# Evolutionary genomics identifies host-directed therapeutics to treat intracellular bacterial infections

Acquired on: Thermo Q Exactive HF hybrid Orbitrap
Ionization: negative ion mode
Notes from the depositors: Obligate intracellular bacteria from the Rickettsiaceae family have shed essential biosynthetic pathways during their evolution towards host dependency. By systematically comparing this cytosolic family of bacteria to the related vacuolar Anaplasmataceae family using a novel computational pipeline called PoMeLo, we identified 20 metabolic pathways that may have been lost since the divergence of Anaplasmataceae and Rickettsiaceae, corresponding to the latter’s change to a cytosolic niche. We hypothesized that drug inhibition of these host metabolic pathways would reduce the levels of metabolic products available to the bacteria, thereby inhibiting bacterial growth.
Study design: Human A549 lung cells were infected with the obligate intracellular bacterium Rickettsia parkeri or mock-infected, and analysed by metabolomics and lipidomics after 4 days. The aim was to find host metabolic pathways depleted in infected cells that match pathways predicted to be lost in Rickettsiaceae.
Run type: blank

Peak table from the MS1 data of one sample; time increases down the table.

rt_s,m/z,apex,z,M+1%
108,249.9966,4.7e4,-,-
108,113.0073,7.3e4,-,-
108,222.9135,8.6e4,-,-
108,343.9224,6.8e4,-,-
109,278.8652,6.2e4,-,-
109,241.8257,4.5e5,-,-
109,204.9318,6.2e4,-,-
110,63.9925,3.7e5,-,-
110,241.9704,5.6e5,-,-
110,180.9189,1.0e5,-,-
110,237.8861,5.8e4,-,-
110,209.9490,5.0e4,-,-
110,317.0062,4.7e4,-,-
111,213.9166,4.2e5,-,-
111,301.0116,4.9e4,-,-
111,156.0666,4.8e4,-,-
111,332.0897,1.5e5,-,-
111,215.0047,5.1e4,-,-
111,324.9925,4.8e4,-,-
111,271.0010,4.7e4,-,-
112,347.9025,8.7e4,-,-
112,168.9993,5.2e4,-,-
112,241.8844,4.6e5,-,-
112,305.0037,5.0e4,-,-
113,241.9648,5.0e5,-,-
113,253.8890,1.0e5,-,-
113,135.0105,5.6e4,-,-
113,240.9091,5.5e4,-,-
113,228.9045,5.9e4,-,-
114,193.9106,2.7e5,-,-
114,265.9122,1.5e5,-,-
114,238.9952,5.9e4,-,-
114,369.0188,4.7e4,-,-
114,60.4751,5.4e5,-,-
114,60.4761,4.2e5,-,-
114,149.9125,4.2e5,-,-
114,238.0882,3.7e5,-,-
114,224.8712,1.5e5,-,-
114,130.0873,7.8e4,-,-
114,188.9980,7.1e4,-,-
114,237.0821,5.2e4,-,-
115,187.0611,6.4e4,-,-
115,146.9624,5.5e4,-,-
115,265.0111,5.3e4,-,-
115,100.0040,4.8e4,-,-
115,281.0041,4.7e4,-,-
116,455.0140,5.6e4,-,-
116,257.0055,5.5e4,-,-
116,241.8874,4.2e5,-,-
116,241.9220,1.1e5,-,-
116,239.0916,8.8e4,-,-
116,197.9103,6.5e4,-,-
116,274.9963,6.3e4,-,-
116,315.0077,6.2e4,-,-
117,247.8922,1.8e5,-,-
117,240.9093,5.5e4,-,-
117,136.8916,4.8e4,-,-
117,165.0226,4.7e4,-,-
117,241.9106,4.4e5,-,-
117,244.8967,1.9e5,-,-
117,159.8867,1.1e5,-,-
117,195.8555,7.8e4,-,-
117,102.0196,4.8e4,-,-
118,283.0013,6.7e4,-,-
118,226.0541,4.8e4,-,-
118,167.9794,1.1e5,-,-
119,249.9223,9.2e4,-,-
119,202.9291,5.2e4,-,-
119,207.0121,3.9e5,-,-
119,222.8743,1.6e5,-,-
119,131.0349,8.7e4,-,-
119,291.9897,6.3e4,-,-
120,246.9272,5.8e4,-,-
120,241.8252,2.9e5,-,-
120,208.0153,6.0e4,-,-
120,324.9930,5.3e4,-,-
121,320.9985,5.6e4,-,-
121,331.0018,5.3e4,-,-
121,112.9877,7.6e4,-,-
121,288.9114,6.3e4,-,-
121,437.0234,6.1e4,-,-
121,101.0244,1.1e5,-,-
121,323.9535,8.3e4,-,-
121,196.9064,8.0e4,-,-
121,234.1583,5.7e4,-,-
121,258.9020,5.6e4,-,-
121,433.0116,4.9e4,-,-
121,206.9215,4.7e4,-,-
122,279.0070,5.8e4,-,-
122,101.0608,5.1e4,-,-
122,146.9330,4.9e4,-,-
122,248.8937,2.6e5,-,-
122,399.9494,1.7e5,-,-
122,146.0539,8.3e4,-,-
122,136.8916,7.1e4,-,-
122,101.9248,6.6e4,-,-
122,389.0052,6.3e4,-,-
122,117.9286,5.9e4,-,-
122,283.0016,5.9e4,-,-
122,626.5477,5.0e4,-,-
123,337.8788,1.3e5,-,-
123,188.9038,7.6e4,-,-
123,339.0084,7.4e4,-,-
123,317.0058,6.3e4,-,-
124,303.8869,2.8e5,-,-
124,335.0139,5.2e4,-,-
124,241.9135,4.4e5,-,-
124,276.8676,2.4e5,-,-
124,90.9883,2.1e5,-,-
124,337.9617,2.0e5,-,-
124,231.9431,1.8e5,-,-
124,249.8489,1.6e5,-,-
124,134.8946,1.2e5,-,-
124,201.0768,1.0e5,-,-
124,278.8650,7.7e4,-,-
124,401.0055,7.0e4,-,-
124,112.9644,6.6e4,-,-
124,190.9936,4.9e4,-,-
124,222.8298,4.7e4,-,-
125,82.0047,1.7e5,-,-
125,432.9419,1.1e5,-,-
125,372.9305,9.4e4,-,-
125,220.0402,8.8e4,-,-
125,246.8952,8.5e4,-,-
125,161.8846,7.4e4,-,-
125,206.9101,6.5e4,-,-
125,237.8862,5.6e4,-,-
125,282.8409,5.5e4,-,-
125,419.0140,5.2e4,-,-
125,216.8835,4.9e4,-,-
125,229.9372,4.7e4,-,-
125,309.8602,3.9e5,-,-
125,259.8775,8.3e4,-,-
125,91.0068,7.4e4,-,-
125,189.8580,6.3e4,-,-
125,251.8461,9.1e4,-,-
125,598.5168,6.1e4,-,-
125,334.9967,4.7e4,-,-
126,157.0446,3.4e5,-,-
126,110.9757,3.1e5,-,-
126,249.8930,2.7e5,-,-
126,156.0384,1.4e5,-,-
126,129.9757,7.9e4,-,-
126,241.8725,7.5e4,-,-
126,181.9377,5.3e4,-,-
126,286.9961,5.9e4,-,-
127,90.9874,2.5e5,-,-
127,241.9728,2.3e5,-,-
127,202.9291,5.5e4,-,-
127,91.0204,1.9e5,-,-
127,254.2297,5.7e4,-,-
127,113.0085,5.4e4,-,-
128,241.9177,1.5e5,-,-
128,339.2000,6.6e4,-,-
128,316.9210,6.2e4,-,-
128,386.0092,4.9e4,-,-
128,241.8292,5.7e5,-,-
128,252.9161,1.7e5,-,-
128,332.9987,7.1e4,-,-
128,90.0278,6.1e4,-,-
128,389.0057,5.9e4,-,-
128,205.0094,5.2e4,-,-
129,162.9398,1.9e5,-,-
129,241.9656,5.2e5,-,-
129,273.8834,2.5e5,-,-
129,269.9065,2.2e5,-,-
129,162.9137,9.3e4,-,-
129,90.9997,8.3e4,-,-
129,233.0044,6.4e4,-,-
129,268.9856,4.8e4,-,-
130,334.8839,1.3e5,-,-
130,218.9887,1.0e5,-,-
130,338.8753,6.2e4,-,-
130,156.0667,4.8e4,-,-
130,161.9136,5.7e5,-,-
130,241.8340,3.7e5,-,-
130,251.8902,1.6e5,-,-
130,250.8919,1.3e5,-,-
130,141.0557,1.0e5,-,-
130,260.8972,9.5e4,-,-
130,221.8746,6.2e4,-,-
130,195.9556,5.0e4,-,-
131,241.8260,3.6e5,-,-
131,315.9302,3.4e5,-,-
131,286.8967,2.9e5,-,-
131,91.0196,2.4e5,-,-
131,265.0112,1.0e5,-,-
131,321.0178,6.4e4,-,-
131,301.0118,6.3e4,-,-
131,315.0078,6.1e4,-,-
131,187.0975,5.5e4,-,-
131,433.0116,5.5e4,-,-
131,239.8964,5.1e4,-,-
131,180.0336,4.9e5,-,-
131,62.9853,2.0e5,-,-
131,186.9057,1.7e5,-,-
131,311.8571,1.6e5,-,-
131,229.9373,4.8e4,-,-
131,173.0819,4.8e4,-,-
132,241.9724,2.8e5,-,-
132,209.9491,5.0e4,-,-
132,87.9253,5.2e4,-,-
132,319.8888,1.3e5,-,-
132,148.9701,6.3e4,-,-
132,223.9116,4.7e4,-,-
133,194.9058,9.9e4,-,-
133,382.8397,5.8e4,-,-
135,369.8715,8.0e4,-,-
135,370.8393,7.7e4,-,-
135,124.8911,6.4e4,-,-
135,214.8229,4.7e4,-,-
135,341.8366,8.8e4,-,-
135,104.9280,7.7e4,-,-
135,255.9897,6.5e4,-,-
136,113.0086,7.4e4,-,-
136,215.8805,9.3e4,-,-
136,213.8835,8.3e4,-,-
136,175.0975,7.9e4,-,-
136,282.8412,6.8e4,-,-
137,241.8258,1.2e5,-,-
137,366.8574,6.1e4,-,-
138,197.8899,8.7e4,-,-
138,149.9127,6.8e4,-,-
138,205.0094,4.7e4,-,-
139,353.8491,4.8e4,-,-
139,183.0382,7.0e4,-,-
139,189.8581,3.4e5,-,-
139,275.9061,5.5e4,-,-
140,91.0198,1.9e5,-,-
140,112.9876,8.7e4,-,-
140,102.0197,4.7e4,-,-
140,159.0662,5.9e4,-,-
140,197.9632,5.1e4,-,-
141,362.9933,2.3e5,-,-
141,132.8678,1.5e5,-,-
141,142.9925,4.7e4,-,-
141,257.8192,9.4e4,-,-
141,255.8222,9.1e4,-,-
141,197.8080,8.1e4,-,-
141,191.8552,7.5e4,-,-
141,195.8110,7.2e4,-,-
141,141.8680,6.7e4,-,-
142,268.0601,2.1e5,-,-
142,157.0506,1.0e5,-,-
142,103.0401,3.4e5,-,-
142,246.0780,2.2e5,-,-
142,183.1305,1.2e5,-,-
142,335.9741,1.1e5,-,-
142,183.0724,9.7e4,-,-
143,346.0030,2.1e5,-,-
143,201.9832,5.6e4,-,-
143,297.0754,5.3e4,-,-
143,183.0393,1.6e5,-,-
143,113.0088,8.8e4,-,-
143,112.9647,6.5e4,-,-
143,183.0909,1.2e5,-,-
143,336.8590,8.3e4,-,-
144,68.9957,3.4e5,-,-
144,140.9860,1.4e5,-,-
145,183.0356,2.3e5,-,-
145,183.1307,1.0e5,-,-
145,133.0120,9.8e4,-,-
145,183.0745,1.2e5,-,-
145,183.0726,1.1e5,-,-
145,241.0410,5.3e4,-,-
145,132.0154,5.3e4,-,-
146,183.1269,2.7e5,1,11
146,91.0194,1.9e5,-,-
146,183.0913,1.2e5,-,-
146,113.0073,1.0e5,-,-
146,484.0873,6.3e4,-,-
146,112.9903,4.7e4,-,-
147,94.9950,4.8e5,-,-
147,293.1761,4.9e4,-,-
147,134.0142,1.8e5,-,-
147,169.0176,8.8e4,-,-
148,180.8997,6.7e4,-,-
148,132.0156,1.4e5,-,-
148,87.0088,4.2e5,-,-
149,94.9950,4.8e5,-,-
149,104.0208,3.8e5,-,-
149,147.0663,1.1e5,-,-
149,140.9861,1.5e5,-,-
149,113.0069,1.0e5,-,-
150,132.0156,1.9e5,-,-
150,202.9982,7.6e4,-,-
151,140.9860,1.3e5,-,-
151,112.9644,9.8e4,-,-
151,386.8415,5.9e4,-,-
151,104.0208,5.7e5,-,-
151,200.9982,1.1e5,-,-
151,183.1291,2.5e5,-,-
151,113.0084,9.9e4,-,-
152,183.0735,1.2e5,-,-
152,187.0612,9.8e4,-,-
154,126.9358,6.3e4,-,-
154,184.0798,6.2e4,-,-
154,112.9632,1.1e5,-,-
154,72.9931,4.7e4,-,-
155,87.0088,4.0e5,-,-
155,305.0231,7.9e4,-,-
155,238.9950,6.8e4,-,-
155,455.0145,5.4e4,-,-
155,343.9242,5.3e4,-,-
155,236.9994,5.2e4,-,-
155,288.9924,5.0e4,-,-
155,315.0078,4.9e4,-,-
155,365.0246,4.8e4,-,-
155,345.9212,4.7e4,-,-
155,183.1270,3.1e5,-,-
155,183.0748,1.5e5,-,-
155,183.0336,1.3e5,-,-
155,113.0073,1.2e5,-,-
155,318.9838,9.0e4,-,-
155,487.0209,5.0e4,-,-
157,90.9883,1.9e5,-,-
158,281.0045,5.0e4,-,-
158,183.0916,1.4e5,-,-
158,112.9882,1.1e5,-,-
158,91.0069,7.7e4,-,-
158,403.0023,4.8e4,-,-
158,367.0036,5.3e4,-,-
158,419.0327,4.8e4,-,-
160,183.1303,2.1e5,-,-
160,113.0089,7.6e4,-,-
160,170.9875,6.9e4,-,-
160,387.0266,6.7e4,-,-
160,273.0008,5.8e4,-,-
160,190.0192,5.0e4,-,-
160,112.9810,4.9e4,-,-
160,87.0088,4.2e5,-,-
160,183.1265,3.4e5,-,-
160,179.0144,2.8e5,-,-
160,183.0726,1.5e5,-,-
160,140.9861,1.4e5,-,-
160,307.0022,8.1e4,-,-
160,113.0244,7.2e4,-,-
160,184.0793,6.3e4,-,-
161,68.9957,3.8e5,-,-
161,178.0182,1.9e5,-,-
161,87.0452,7.2e4,-,-
161,140.9939,7.0e4,-,-
161,183.0339,1.9e5,-,-
161,90.9998,6.4e4,-,-
162,159.9391,6.2e4,-,-
162,361.0116,5.3e4,-,-
163,117.0000,8.8e4,-,-
163,247.0052,6.4e4,-,-
163,183.0981,5.7e4,-,-
163,106.0165,6.2e4,-,-
163,112.9810,5.8e4,-,-
163,90.9996,5.0e4,-,-
163,252.0733,4.8e4,-,-
164,183.0728,1.7e5,-,-
164,104.9967,4.8e4,-,-
165,91.0204,1.8e5,-,-
165,113.0088,9.2e4,-,-
165,207.9946,7.6e4,-,-
165,160.0470,8.8e4,-,-
165,185.0894,6.7e4,-,-
165,186.9986,5.1e4,-,-
166,159.0084,5.5e5,-,-
166,205.0503,4.4e5,-,-
166,128.9969,1.2e5,-,-
166,112.9880,1.1e5,-,-
166,218.0138,1.1e5,-,-
166,233.0454,1.0e5,-,-
166,145.0313,7.8e4,-,-
166,189.0384,7.1e4,-,-
166,292.0682,6.5e4,-,-
166,251.0052,4.9e4,-,-
166,204.0540,3.3e5,-,-
166,176.9980,3.1e5,-,-
166,130.0171,1.5e5,-,-
166,191.0733,1.2e5,-,-
166,248.0611,8.3e4,-,-
166,203.0576,8.2e4,-,-
166,206.0174,8.0e4,-,-
166,155.0020,7.8e4,-,-
166,232.0489,7.6e4,-,-
166,304.0515,7.0e4,-,-
166,239.0209,6.7e4,-,-
166,257.0056,6.5e4,-,-
166,254.9896,6.2e4,-,-
166,72.9931,5.7e4,-,-
166,192.9891,5.5e4,-,-
166,328.0158,5.4e4,-,-
166,297.0754,5.0e4,-,-
166,145.0082,4.8e4,-,-
166,229.0095,4.7e4,-,-
167,249.0575,8.5e4,-,-
167,149.0299,6.4e4,-,-
167,293.0646,6.1e4,-,-
167,318.0644,6.0e4,-,-
167,143.0713,4.9e4,-,-
167,208.9909,9.8e4,-,-
167,202.0249,6.1e4,-,-
167,355.0023,4.8e4,-,-
168,161.0432,1.7e5,-,-
168,112.9636,1.2e5,-,-
